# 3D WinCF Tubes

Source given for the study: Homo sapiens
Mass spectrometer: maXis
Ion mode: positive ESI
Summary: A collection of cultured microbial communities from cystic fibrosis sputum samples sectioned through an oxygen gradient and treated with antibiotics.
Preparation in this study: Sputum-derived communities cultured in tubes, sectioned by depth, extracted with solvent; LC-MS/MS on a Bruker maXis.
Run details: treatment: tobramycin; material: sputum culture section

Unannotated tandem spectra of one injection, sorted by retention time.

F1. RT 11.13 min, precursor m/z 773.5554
strong (>30%): 184.075 771.544 773.549
medium (5-30%): 106.074 278.220 333.210 362.919 373.254 515.417 516.343 593.515 601.030 770.613 771.612

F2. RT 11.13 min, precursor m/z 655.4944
strong (>30%): 319.220 588.531 655.488
medium (5-30%): 133.088 177.112 252.247 264.271 282.276 291.210 371.214 475.393 503.300 638.498 653.473

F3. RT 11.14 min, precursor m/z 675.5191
strong (>30%): 673.487 675.521
medium (5-30%): 177.112 259.203 336.224 383.335 483.366 588.537 616.570 637.142 656.513 657.386 671.482 672.490

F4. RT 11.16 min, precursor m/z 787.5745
strong (>30%): 184.074 787.566
medium (5-30%): 146.993 184.099 185.081 186.075 264.274 503.350 613.475 617.512 724.501 783.562 784.577 785.573

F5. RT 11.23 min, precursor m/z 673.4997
strong (>30%): 673.499
medium (5-30%): 57.026 101.071 123.115 177.143 226.831 244.164 251.171 335.217 389.232 391.250 487.482 495.411 536.444

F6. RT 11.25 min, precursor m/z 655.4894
strong (>30%): 655.489
medium (5-30%): 93.072 107.967 133.101 137.063 186.106 253.267 317.214 332.294 517.350 559.379 560.371 588.539 589.541

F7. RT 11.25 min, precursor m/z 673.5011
strong (>30%): 673.502
medium (5-30%): 133.085 226.960 283.269 317.306 335.214 341.309 344.319 391.249 469.154 562.161 645.491 670.616 671.508

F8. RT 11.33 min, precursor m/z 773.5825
strong (>30%): 184.073 771.530 771.600 773.588
medium (5-30%): 181.088 181.951 183.114 185.074 198.079 199.137 471.452 517.354 646.528 756.575

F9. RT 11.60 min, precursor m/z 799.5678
strong (>30%): 799.569
medium (5-30%): 184.076 275.203 282.285 293.209 335.220 467.369 509.363 544.326 601.515 633.499 795.629 797.560 797.622

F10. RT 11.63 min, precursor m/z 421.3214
strong (>30%): 421.321
medium (5-30%): 90.972 106.030 106.067 149.994 158.962 160.978 169.083 170.033 195.010 226.957 239.131 351.218 403.312

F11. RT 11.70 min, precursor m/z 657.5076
strong (>30%): 657.508
medium (5-30%): 89.060 97.104 144.085 147.130 213.109 221.140 269.242 321.239 339.153 340.300 375.260 413.301 655.500

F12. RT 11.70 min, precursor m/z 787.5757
strong (>30%): 184.074 785.570 787.574
medium (5-30%): 84.052 193.130 194.093 210.116 337.278 551.621 559.615 574.349 649.516 659.512 717.545

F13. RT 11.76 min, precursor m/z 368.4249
strong (>30%): 324.328 368.425
medium (5-30%): 149.165 162.060 176.067 189.104 196.109 203.138 212.073 229.230 235.069 321.363 325.322 365.001

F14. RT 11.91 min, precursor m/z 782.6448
strong (>30%): 146.982 184.074 227.127 483.368 509.382 597.495 780.547
medium (5-30%): 95.085 189.111 479.336 491.377 577.516 721.480 723.490

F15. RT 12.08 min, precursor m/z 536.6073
strong (>30%): 282.284 492.554 536.612
medium (5-30%): 102.075 135.120 226.200 254.297 264.271 264.316 266.781 284.289 295.199 493.549 534.580

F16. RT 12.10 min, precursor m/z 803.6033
strong (>30%): 264.269 801.587 803.606
medium (5-30%): 143.081 184.070 252.266 253.275 264.307 282.278 590.583 602.587 603.603 620.605 800.579

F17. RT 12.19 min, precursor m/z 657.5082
strong (>30%): 657.508
medium (5-30%): 95.083 154.132 163.003 191.169 216.924 226.952 263.255 312.921 317.209 319.224 356.282 373.241 374.235

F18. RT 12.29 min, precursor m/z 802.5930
strong (>30%): 264.267 602.590 603.590 604.595 620.600 621.611 799.584 802.583
medium (5-30%): 252.266 505.356 591.589 622.607 641.511 800.583

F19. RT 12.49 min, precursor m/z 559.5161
strong (>30%): 92.054 101.069 148.038 226.949 304.128 333.023 336.172 556.578 557.575 559.516
medium (5-30%): 158.964 405.210 472.346 501.366

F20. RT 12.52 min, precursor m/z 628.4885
strong (>30%): 560.500 561.501
medium (5-30%): 89.060 123.126 264.271 265.212 281.249 313.283 349.269 355.276 390.295 459.998 517.011 562.511

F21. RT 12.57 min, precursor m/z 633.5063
strong (>30%): 562.513 633.506
medium (5-30%): 111.115 158.971 205.060 264.264 333.193 336.361 433.020 505.548 529.514 563.503 563.551 616.576

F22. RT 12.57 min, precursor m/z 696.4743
strong (>30%): 560.502
medium (5-30%): 225.142 243.118 265.269 269.247 272.955 369.355 549.641 559.518 560.607 561.506 561.620 562.508 694.633

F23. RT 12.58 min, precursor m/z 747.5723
strong (>30%): 184.074 745.562 747.567
medium (5-30%): 80.950 126.893 173.079 185.077 293.207 465.252 603.535 604.543 635.440 744.586 745.678

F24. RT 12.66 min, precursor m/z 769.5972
strong (>30%): 184.073 769.600
medium (5-30%): 90.976 129.078 195.107 226.950 313.274 495.376 497.380 560.501 592.586 597.487 627.519 748.605

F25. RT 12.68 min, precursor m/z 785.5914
strong (>30%): 184.075 783.581 785.590
medium (5-30%): 124.086 146.981 171.100 227.130 242.225 339.297 560.503 578.530 599.511 781.558 782.558

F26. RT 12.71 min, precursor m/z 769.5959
strong (>30%): 184.080 769.596
medium (5-30%): 120.961 142.167 177.019 179.070 313.262 321.236 453.356 455.372 496.379 497.356 561.503 733.597

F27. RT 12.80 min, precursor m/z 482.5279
strong (>30%): 480.550 482.532
medium (5-30%): 83.963 124.952 185.006 196.785 226.249 229.225 240.263 254.281 256.307 296.326 394.468 480.405

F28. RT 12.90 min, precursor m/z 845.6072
strong (>30%): 845.615
medium (5-30%): 128.085 174.061 177.095 181.109 242.926 297.097 299.108 303.213 633.638 721.526 781.543 841.630 843.636

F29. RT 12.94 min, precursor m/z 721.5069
strong (>30%): 685.433
medium (5-30%): 361.288 495.263 551.325 577.518 607.393 663.465 686.431
weak (<5%): 189.036 496.297 542.576 552.348 579.514 604.533

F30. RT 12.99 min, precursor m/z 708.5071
strong (>30%): 495.266 551.326 552.328 607.391 608.391 663.450 664.453
medium (5-30%): 439.207 496.267 497.274 552.405 553.326 609.393 665.451

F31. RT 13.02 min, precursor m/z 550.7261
strong (>30%): 550.723
medium (5-30%): 161.108 171.151 172.031 183.138 185.170 220.149 284.344 307.363 409.998 420.421 431.218 533.644 535.659

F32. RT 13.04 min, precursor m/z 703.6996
strong (>30%): 184.107
medium (5-30%): 67.907 104.129 176.092 185.109 319.303 422.397 495.352 563.596 607.501 662.672 663.574 664.583 703.699

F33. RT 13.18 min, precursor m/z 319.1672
strong (>30%): 213.112 237.112 319.167
medium (5-30%): 82.935 104.048 107.058 204.105 212.104 214.118 236.104 250.114 261.117 278.138 279.119
